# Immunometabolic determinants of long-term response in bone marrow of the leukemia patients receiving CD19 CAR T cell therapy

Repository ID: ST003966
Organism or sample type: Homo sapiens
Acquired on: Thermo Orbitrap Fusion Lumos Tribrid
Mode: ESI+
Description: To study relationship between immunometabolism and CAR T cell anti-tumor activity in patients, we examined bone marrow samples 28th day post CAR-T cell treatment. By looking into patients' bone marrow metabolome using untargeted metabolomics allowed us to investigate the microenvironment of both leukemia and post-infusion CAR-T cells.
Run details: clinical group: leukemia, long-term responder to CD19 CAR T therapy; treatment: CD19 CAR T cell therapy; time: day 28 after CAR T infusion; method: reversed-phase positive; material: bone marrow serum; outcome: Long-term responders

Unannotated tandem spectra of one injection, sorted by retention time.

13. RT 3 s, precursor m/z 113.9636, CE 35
VS (above 50% of base peak)	72.9368
S (20-50%)	90.9473
M (5-20%)	73.0465 91.0570
W (below 5%)	55.9341 61.0102 113.9632

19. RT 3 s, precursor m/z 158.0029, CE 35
VS (above 50% of base peak)	78.9967 97.0072
S (20-50%)	106.9915 60.9862 125.0021
M (5-20%)	54.9466 75.9350 111.9677 70.9415 80.9447

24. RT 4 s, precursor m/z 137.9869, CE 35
VS (above 50% of base peak)	78.9494 114.9705
M (5-20%)	96.9600 137.9865 55.9342
W (below 5%)	81.0695 68.9425 95.0854 67.0540

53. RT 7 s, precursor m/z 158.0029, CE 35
VS (above 50% of base peak)	78.9967 97.0073
S (20-50%)	106.9916 125.0022 60.9862
M (5-20%)	54.9466 80.9448 111.9680 70.9415 55.9342

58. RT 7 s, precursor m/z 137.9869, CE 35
VS (above 50% of base peak)	78.9494 114.9705
S (20-50%)	96.9600
M (5-20%)	137.9865 55.9342 81.0696
W (below 5%)	67.0539

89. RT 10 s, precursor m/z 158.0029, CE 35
VS (above 50% of base peak)	78.9967 97.0073
S (20-50%)	106.9916 60.9862 125.0021
M (5-20%)	80.9447 54.9467 111.9679 70.9415 55.9342

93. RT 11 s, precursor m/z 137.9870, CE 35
VS (above 50% of base peak)	114.9704 78.9494
M (5-20%)	96.9599 137.9864 55.9341
W (below 5%)	81.0695 67.0539 95.0853 132.9807 61.9468

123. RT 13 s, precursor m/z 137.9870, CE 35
VS (above 50% of base peak)	78.9494 114.9704
M (5-20%)	96.9599 137.9864 55.9341 81.0695
W (below 5%)	95.0851 67.0541 61.9468 110.0598

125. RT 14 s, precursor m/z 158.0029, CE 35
VS (above 50% of base peak)	78.9967 97.0072
S (20-50%)	106.9916 125.0022 60.9862
M (5-20%)	54.9466 80.9448 70.9415 111.9680 55.9342

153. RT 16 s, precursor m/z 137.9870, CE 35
VS (above 50% of base peak)	78.9494 114.9705
S (20-50%)	96.9599
M (5-20%)	137.9864 55.9341 81.0695
W (below 5%)	95.0852 67.0540 79.0539 110.0598

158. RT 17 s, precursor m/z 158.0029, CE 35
VS (above 50% of base peak)	97.0072
S (20-50%)	78.9967 125.0021 106.9915
M (5-20%)	60.9862 116.9658 70.9415 80.9447 111.9678 54.9466

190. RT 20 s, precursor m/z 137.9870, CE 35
VS (above 50% of base peak)	78.9494
S (20-50%)	114.9705
M (5-20%)	96.9600 137.9865 55.9342
W (below 5%)	81.0696 95.0854

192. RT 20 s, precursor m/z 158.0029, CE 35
VS (above 50% of base peak)	78.9967 97.0072 106.9916
S (20-50%)	60.9862 125.0021
M (5-20%)	80.9447 54.9466 111.9680 70.9415 116.9658

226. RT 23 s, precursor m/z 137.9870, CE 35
VS (above 50% of base peak)	78.9494 114.9705
M (5-20%)	96.9599 137.9864 55.9342
W (below 5%)	81.0695 95.0852

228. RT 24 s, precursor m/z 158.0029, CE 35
VS (above 50% of base peak)	78.9967 97.0073 106.9916
S (20-50%)	60.9862 125.0021
M (5-20%)	54.9466 80.9448 111.9680 116.9659 70.9415

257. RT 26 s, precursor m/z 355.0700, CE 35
VS (above 50% of base peak)	73.0465 91.0570
M (5-20%)	286.0094 92.0566 74.0462 74.0499 92.0602 285.0079 269.9790 272.1466

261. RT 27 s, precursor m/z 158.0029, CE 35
VS (above 50% of base peak)	78.9967 97.0072
S (20-50%)	106.9916 60.9862 125.0021
M (5-20%)	54.9467 80.9447 111.9679 70.9415 116.9658

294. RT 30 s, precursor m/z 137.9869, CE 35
VS (above 50% of base peak)	114.9705 78.9494
M (5-20%)	137.9864 96.9600 81.0695
W (below 5%)	95.0851 55.9342 110.0597 67.0540

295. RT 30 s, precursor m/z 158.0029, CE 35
VS (above 50% of base peak)	78.9967 97.0072 106.9916
S (20-50%)	60.9862 125.0021
M (5-20%)	80.9447 54.9467 111.9679 55.9341 70.9415

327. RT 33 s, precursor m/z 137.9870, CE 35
VS (above 50% of base peak)	78.9495 114.9705
S (20-50%)	96.9600
M (5-20%)	137.9864 81.0696
W (below 5%)	55.9342 95.0853 65.0384 67.0541 61.9468

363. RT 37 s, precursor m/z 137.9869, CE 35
VS (above 50% of base peak)	78.9494 114.9704
S (20-50%)	96.9599
M (5-20%)	137.9863 81.0695
W (below 5%)	95.0851 55.9342 55.0540 41.0384

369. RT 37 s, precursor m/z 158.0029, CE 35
VS (above 50% of base peak)	78.9967 97.0073
S (20-50%)	106.9916 60.9862 54.9467
M (5-20%)	125.0021 80.9447 111.9680 70.9415 116.9657

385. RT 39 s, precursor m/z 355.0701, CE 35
VS (above 50% of base peak)	73.0465 91.0570
S (20-50%)	74.0461
M (5-20%)	286.0096 92.0566 269.9776 74.0499 92.0603 285.0095
W (below 5%)	61.0102

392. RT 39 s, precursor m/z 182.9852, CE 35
VS (above 50% of base peak)	113.9632 56.9420
S (20-50%)	72.9368
M (5-20%)	90.9473 131.9738 141.9582 97.9684
W (below 5%)	43.0177 80.9447 74.9525

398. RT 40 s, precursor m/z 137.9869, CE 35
VS (above 50% of base peak)	78.9494 114.9705
S (20-50%)	96.9599
M (5-20%)	137.9863 81.0696
W (below 5%)	95.0853 55.9342 61.9468 60.0744

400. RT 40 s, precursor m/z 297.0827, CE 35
VS (above 50% of base peak)	73.0465 91.0570
S (20-50%)	281.0505 266.9986 283.0300
M (5-20%)	97.1009 209.0116 225.0417 257.9370 85.0318

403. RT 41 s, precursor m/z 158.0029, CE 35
VS (above 50% of base peak)	78.9967 97.0072 106.9915
S (20-50%)	125.0020 60.9862 54.9466
M (5-20%)	80.9447 70.9415 111.9679 116.9657

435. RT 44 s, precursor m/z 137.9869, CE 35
VS (above 50% of base peak)	78.9494 114.9704
S (20-50%)	96.9599
M (5-20%)	137.9864 81.0696
W (below 5%)	95.0853 65.0384 67.0539 55.9342

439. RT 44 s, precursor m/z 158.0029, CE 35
VS (above 50% of base peak)	78.9967 97.0072 106.9915
S (20-50%)	125.0021 54.9466 60.9862
M (5-20%)	111.9679 80.9448 70.9415 116.9657

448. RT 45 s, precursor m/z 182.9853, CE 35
VS (above 50% of base peak)	113.9633 56.9420
S (20-50%)	72.9368
M (5-20%)	90.9473 131.9738 141.9582 97.9684
W (below 5%)	43.0177 80.9447 74.9525

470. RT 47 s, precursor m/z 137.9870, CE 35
VS (above 50% of base peak)	78.9494 114.9705
M (5-20%)	96.9600 137.9864 81.0696
W (below 5%)	95.0852 67.0541 65.0382 55.9341 41.0384

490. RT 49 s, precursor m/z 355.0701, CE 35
VS (above 50% of base peak)	73.0465 91.0571
M (5-20%)	92.0567 286.0099 74.0461 74.0499 92.0603 285.0092 333.2480
W (below 5%)	61.0102

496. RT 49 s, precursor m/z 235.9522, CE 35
VS (above 50% of base peak)	86.0961
M (5-20%)	87.0994
W (below 5%)	212.9354 174.9562 58.0648 84.9593 184.9405 156.9456 202.9509

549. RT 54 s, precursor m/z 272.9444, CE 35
VS (above 50% of base peak)	90.9763
W (below 5%)	204.9566

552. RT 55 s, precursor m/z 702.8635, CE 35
VS (above 50% of base peak)	226.9515 90.9765
S (20-50%)	158.9640 362.9259 430.9132
W (below 5%)	294.9388

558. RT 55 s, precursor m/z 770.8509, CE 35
VS (above 50% of base peak)	226.9515
S (20-50%)	90.9766 158.9640 430.9133 362.9259
W (below 5%)	498.9007 294.9389

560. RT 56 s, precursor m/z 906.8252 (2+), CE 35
VS (above 50% of base peak)	226.9515
S (20-50%)	430.9134 362.9260 498.9008 158.9640 566.8879
M (5-20%)	634.8753 702.8623
W (below 5%)	294.9390 770.8489

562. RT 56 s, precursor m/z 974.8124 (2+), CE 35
VS (above 50% of base peak)	226.9515
S (20-50%)	430.9136 362.9261 566.8882 158.9639
M (5-20%)	634.8757 702.8629 498.9010 770.8502 294.9390

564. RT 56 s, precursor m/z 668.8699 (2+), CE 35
VS (above 50% of base peak)	226.9514
S (20-50%)	158.9638 362.9258 430.9130 90.9765
M (5-20%)	566.8875 498.9005 702.8619 634.8748
W (below 5%)	294.9388

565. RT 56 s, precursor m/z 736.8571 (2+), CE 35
VS (above 50% of base peak)	226.9515
S (20-50%)	430.9132 362.9259 158.9639
M (5-20%)	702.8620 566.8877 498.9005 634.8749 770.8488
W (below 5%)	294.9389

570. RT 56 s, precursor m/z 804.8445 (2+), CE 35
VS (above 50% of base peak)	226.9515
S (20-50%)	430.9136 362.9261 158.9639
M (5-20%)	702.8628 566.8881 498.9009 770.8500 838.8372 634.8757

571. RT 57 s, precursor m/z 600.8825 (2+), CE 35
VS (above 50% of base peak)	226.9516
S (20-50%)	158.9640 430.9135 90.9766 362.9261
M (5-20%)	566.8879 498.9008
W (below 5%)	634.8754 294.9392 227.9549

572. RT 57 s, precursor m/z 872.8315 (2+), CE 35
VS (above 50% of base peak)	226.9515
S (20-50%)	430.9135 362.9261 158.9639
M (5-20%)	566.8882 702.8628 498.9009 770.8498 838.8369 634.8756

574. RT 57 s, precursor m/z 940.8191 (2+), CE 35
VS (above 50% of base peak)	226.9514
S (20-50%)	430.9134 362.9260 158.9638
M (5-20%)	566.8879 498.9008 702.8625 770.8497 634.8754 838.8364

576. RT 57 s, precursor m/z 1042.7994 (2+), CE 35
VS (above 50% of base peak)	226.9515
S (20-50%)	430.9137 362.9261 158.9639 702.8629
M (5-20%)	634.8757 566.8883 498.9010 770.8502 838.8372

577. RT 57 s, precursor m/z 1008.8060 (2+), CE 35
VS (above 50% of base peak)	226.9514
S (20-50%)	430.9134 362.9259 158.9638
M (5-20%)	566.8881 498.9008 702.8625 634.8754 770.8497 1110.7855

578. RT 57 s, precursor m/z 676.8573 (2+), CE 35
VS (above 50% of base peak)	226.9515
S (20-50%)	242.9253 362.9259 158.9639 430.9134
M (5-20%)	90.9765 200.9520 378.8997 566.8876 446.8873

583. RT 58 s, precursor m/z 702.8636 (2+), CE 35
VS (above 50% of base peak)	226.9511
S (20-50%)	430.9128 158.9636 362.9256
M (5-20%)	498.9004
W (below 5%)	294.9385 566.8874

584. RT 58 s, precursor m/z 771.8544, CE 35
VS (above 50% of base peak)	226.9516 90.9766
S (20-50%)	158.9640 362.9260 227.9551 430.9135 431.9168
M (5-20%)	363.9295 159.9673
W (below 5%)	91.9800

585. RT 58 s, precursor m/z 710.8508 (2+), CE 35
VS (above 50% of base peak)	226.9516 242.9254
S (20-50%)	430.9135 158.9640 362.9261
M (5-20%)	378.8999 566.8879 446.8875 498.9008 702.8622

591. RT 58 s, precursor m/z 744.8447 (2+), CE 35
VS (above 50% of base peak)	226.9515 242.9253
S (20-50%)	362.9260 430.9133 158.9639
M (5-20%)	200.9521 378.8998 702.8622 446.8873 566.8878

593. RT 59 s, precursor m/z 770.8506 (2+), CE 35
VS (above 50% of base peak)	226.9515
S (20-50%)	430.9134 362.9260 158.9639
M (5-20%)	498.9006 566.8878
W (below 5%)	294.9390 634.8752 702.8619

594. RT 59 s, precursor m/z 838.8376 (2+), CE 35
VS (above 50% of base peak)	226.9515
S (20-50%)	430.9134 362.9260 158.9639 566.8878
M (5-20%)	498.9007 634.8752 702.8621
W (below 5%)	294.9389 770.8488

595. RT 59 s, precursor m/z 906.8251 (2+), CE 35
VS (above 50% of base peak)	226.9515
S (20-50%)	430.9134 362.9260 158.9639 498.9007 566.8878
M (5-20%)	634.8752 702.8621
W (below 5%)	294.9391 770.8490

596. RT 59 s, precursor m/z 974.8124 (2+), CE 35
VS (above 50% of base peak)	226.9514
S (20-50%)	430.9131 362.9258 566.8876 158.9639
M (5-20%)	634.8748 702.8619 498.9005 770.8487
W (below 5%)	294.9388

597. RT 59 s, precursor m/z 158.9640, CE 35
VS (above 50% of base peak)	90.9763

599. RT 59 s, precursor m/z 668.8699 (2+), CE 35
VS (above 50% of base peak)	226.9515
S (20-50%)	158.9639 362.9259 430.9132 90.9765
M (5-20%)	566.8877 498.9005 634.8746 702.8621
W (below 5%)	227.9549

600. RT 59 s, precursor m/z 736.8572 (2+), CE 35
VS (above 50% of base peak)	226.9514
S (20-50%)	430.9130 362.9257 158.9638
M (5-20%)	566.8875 702.8616 498.9003 634.8748 770.8487
W (below 5%)	838.8355

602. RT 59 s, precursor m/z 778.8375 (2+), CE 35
VS (above 50% of base peak)	226.9514 242.9252
S (20-50%)	430.9130 362.9257 158.9638
M (5-20%)	446.8869 378.8996 702.8617 770.8485 498.9003

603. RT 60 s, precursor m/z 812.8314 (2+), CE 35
VS (above 50% of base peak)	226.9515 242.9253
S (20-50%)	430.9136 362.9261 158.9639
M (5-20%)	378.9000 446.8876 702.8625 566.8881 498.9008

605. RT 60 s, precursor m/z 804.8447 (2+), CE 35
VS (above 50% of base peak)	226.9515
S (20-50%)	430.9135 362.9260 158.9639
M (5-20%)	566.8881 702.8625 498.9008 770.8498 838.8369 634.8754

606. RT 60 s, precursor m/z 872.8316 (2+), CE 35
VS (above 50% of base peak)	226.9513
S (20-50%)	430.9131 362.9258 158.9638
M (5-20%)	498.9004 566.8875 702.8619 838.8358 770.8489 634.8748

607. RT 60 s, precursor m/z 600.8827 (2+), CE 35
VS (above 50% of base peak)	226.9516
S (20-50%)	158.9640 90.9766 362.9261 430.9135
M (5-20%)	566.8880 498.9008
W (below 5%)	294.9392 634.8750 227.9549

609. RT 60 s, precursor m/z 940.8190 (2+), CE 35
VS (above 50% of base peak)	226.9514
S (20-50%)	430.9131 362.9258 158.9638
M (5-20%)	566.8875 498.9005 702.8618 634.8748 906.8228 770.8484

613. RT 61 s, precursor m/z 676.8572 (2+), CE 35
VS (above 50% of base peak)	226.9510 242.9248
S (20-50%)	362.9253 430.9125 158.9635
M (5-20%)	90.9762 378.8991 446.8863 566.8871 498.9000

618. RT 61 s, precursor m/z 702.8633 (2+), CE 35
VS (above 50% of base peak)	226.9509
S (20-50%)	430.9125 158.9635 362.9254
M (5-20%)	498.9000
W (below 5%)	294.9383 566.8873 178.2926

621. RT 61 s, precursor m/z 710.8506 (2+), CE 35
VS (above 50% of base peak)	226.9511 234.8934 242.9249 438.8557
S (20-50%)	370.8679 177.0242 158.9636 98.9185 362.9256 216.9221

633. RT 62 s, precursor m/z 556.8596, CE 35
VS (above 50% of base peak)	207.0137 191.0398
S (20-50%)	150.0134 80.9476
M (5-20%)	82.9445 258.8161 198.8619 322.2176 150.0195
W (below 5%)	196.8647

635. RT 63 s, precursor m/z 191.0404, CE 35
VS (above 50% of base peak)	191.0401
S (20-50%)	62.9815 173.0294
W (below 5%)	71.9820 138.0092 54.0701 71.9899

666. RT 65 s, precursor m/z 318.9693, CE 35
VS (above 50% of base peak)	80.9476
S (20-50%)	203.0524
M (5-20%)	138.9062 82.9447 133.0605
W (below 5%)	84.0441 169.0607 76.0391

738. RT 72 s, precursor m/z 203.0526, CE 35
VS (above 50% of base peak)	203.0521
S (20-50%)	70.0649
M (5-20%)	144.1015 82.9446 55.0541 71.0487 145.1048 136.0591 125.1427 171.8900

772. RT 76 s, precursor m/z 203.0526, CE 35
VS (above 50% of base peak)	203.0522
S (20-50%)	70.0648
M (5-20%)	82.9448 84.0806 93.0698 187.8779 71.9539 81.0697 147.0790 61.0709

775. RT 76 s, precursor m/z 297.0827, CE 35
VS (above 50% of base peak)	73.0465
S (20-50%)	91.0570 281.0504 283.0299
M (5-20%)	266.9979 80.9476 82.9446 225.0422 253.2310 153.8875

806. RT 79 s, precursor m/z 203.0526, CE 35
VS (above 50% of base peak)	203.0520
S (20-50%)	70.0651
M (5-20%)	55.0541 43.0176 53.9388 144.1015 91.0538

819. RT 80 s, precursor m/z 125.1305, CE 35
VS (above 50% of base peak)	61.0917
M (5-20%)	62.0885
W (below 5%)	43.0178 44.0463 53.0206 93.9168 41.0455 60.0854 50.0213

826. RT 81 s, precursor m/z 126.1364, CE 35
VS (above 50% of base peak)	62.0885
S (20-50%)	114.0699 43.9633 104.0114

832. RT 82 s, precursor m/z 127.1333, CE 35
VS (above 50% of base peak)	63.0917 62.0885
S (20-50%)	62.0950
M (5-20%)	61.0916 66.9556 40.0134

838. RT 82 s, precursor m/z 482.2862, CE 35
VS (above 50% of base peak)	170.1003
W (below 5%)	482.2867 268.0488 160.9299

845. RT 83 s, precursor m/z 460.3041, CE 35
VS (above 50% of base peak)	335.1744 246.0664 353.1847 170.0999
S (20-50%)	148.1182
M (5-20%)	306.1740 202.0763 200.0611 126.1361 62.9816

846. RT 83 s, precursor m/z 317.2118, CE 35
VS (above 50% of base peak)	170.1002
M (5-20%)	72.0806
W (below 5%)	152.8103 160.9208 135.0726 241.1338 292.7971 228.1316

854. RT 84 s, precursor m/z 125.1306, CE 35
VS (above 50% of base peak)	61.0916
M (5-20%)	61.0821 62.0885 49.9347

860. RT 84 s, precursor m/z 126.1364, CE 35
VS (above 50% of base peak)	62.0884
S (20-50%)	61.0916 126.1360
M (5-20%)	42.0416 65.0865 60.0743 48.0744 44.0462 58.0697
W (below 5%)	49.0584

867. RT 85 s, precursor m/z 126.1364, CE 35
VS (above 50% of base peak)	81.1340
S (20-50%)	63.1013 80.1307
M (5-20%)	62.0979
W (below 5%)	63.0919 62.0885 92.5867 115.3157 51.1455 73.2349

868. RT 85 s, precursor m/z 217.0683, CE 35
VS (above 50% of base peak)	84.0805 217.0672
S (20-50%)	55.0541 72.0806 70.0650 175.9375 190.2464 45.0334 84.0951 56.0491

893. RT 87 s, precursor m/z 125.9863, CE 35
VS (above 50% of base peak)	62.0885
S (20-50%)	61.0917
M (5-20%)	42.0416 65.0865 60.0743 48.0744 58.0697 44.0462 84.9595
W (below 5%)	49.0584

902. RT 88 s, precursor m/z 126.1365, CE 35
VS (above 50% of base peak)	62.0885
S (20-50%)	61.0917
M (5-20%)	126.1360 42.0416 65.0865 60.0743 84.9594 58.0697 48.0744 44.0462

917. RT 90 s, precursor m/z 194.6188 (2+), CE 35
VS (above 50% of base peak)	72.0806 175.1189 89.0595 129.1021
S (20-50%)	70.0649 87.0551 116.0704
M (5-20%)	133.0858 60.0554 138.0660

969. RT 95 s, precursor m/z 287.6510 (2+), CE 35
VS (above 50% of base peak)	84.0443 175.1189 72.0807
S (20-50%)	169.0607 331.2087 274.1873 129.1022 141.0658 194.6187 388.2300

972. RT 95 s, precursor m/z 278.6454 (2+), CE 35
VS (above 50% of base peak)	84.0441 175.1185 72.0805 169.0603
S (20-50%)	331.2082 274.1868 129.1018 141.0654 87.0550 194.6183

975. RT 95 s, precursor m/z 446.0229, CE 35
VS (above 50% of base peak)	223.9911 205.9805
S (20-50%)	106.0010 149.9908
M (5-20%)	87.9905 151.9731 72.0805 133.9626 152.0065 150.0241

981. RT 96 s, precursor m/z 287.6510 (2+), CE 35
VS (above 50% of base peak)	84.0441 175.1186
S (20-50%)	72.0805 169.0603 331.2082 274.1869 129.1019 141.0655 87.0550
M (5-20%)	115.0498

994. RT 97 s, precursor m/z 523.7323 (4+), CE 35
VS (above 50% of base peak)	616.9512 616.6169 217.0819
S (20-50%)	593.2726 592.9383 617.2856 245.0768 523.7322 110.0712
M (5-20%)	181.0608

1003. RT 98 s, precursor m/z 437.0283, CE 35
VS (above 50% of base peak)	161.0221 116.9658 187.0014 185.9951 233.0734
S (20-50%)	241.0228 230.0516 277.0632 205.0784 229.0454

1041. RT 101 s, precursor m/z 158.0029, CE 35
VS (above 50% of base peak)	78.9967 97.0072 106.9916
S (20-50%)	60.9862
M (5-20%)	125.0021 80.9447 116.9658 98.9552 54.9467
W (below 5%)	70.0648

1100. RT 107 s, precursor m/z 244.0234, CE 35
VS (above 50% of base peak)	116.9658 80.9447 172.9888
S (20-50%)	173.9952 154.9782 139.9817 98.9552 155.9845 57.0301 58.0364

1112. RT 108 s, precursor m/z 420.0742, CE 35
VS (above 50% of base peak)	211.9911 148.9845
S (20-50%)	193.9805 164.9794 149.9908
M (5-20%)	316.0323 120.9896 147.9782 130.9739 102.9791

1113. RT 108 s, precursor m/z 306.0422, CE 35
VS (above 50% of base peak)	172.9887 173.9951 172.9988 201.9998 202.9960
S (20-50%)	58.0364 116.9658 171.9926 170.9861 171.9824

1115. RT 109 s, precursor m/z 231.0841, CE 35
VS (above 50% of base peak)	58.0364
S (20-50%)	116.9657
M (5-20%)	173.9949 80.9448 76.0470 231.0835 201.9905 57.0302 104.0421 114.9712

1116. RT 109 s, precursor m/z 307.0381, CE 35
VS (above 50% of base peak)	174.9955 203.9971 173.9889 58.0365 172.9887 116.9658 173.9953
S (20-50%)	117.9657 171.9824 181.0487

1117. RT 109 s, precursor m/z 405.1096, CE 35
VS (above 50% of base peak)	179.0163
S (20-50%)	283.0573 161.0057 197.0268
M (5-20%)	178.0101 159.9994 56.9647 253.9330 265.0466
W (below 5%)	202.9963
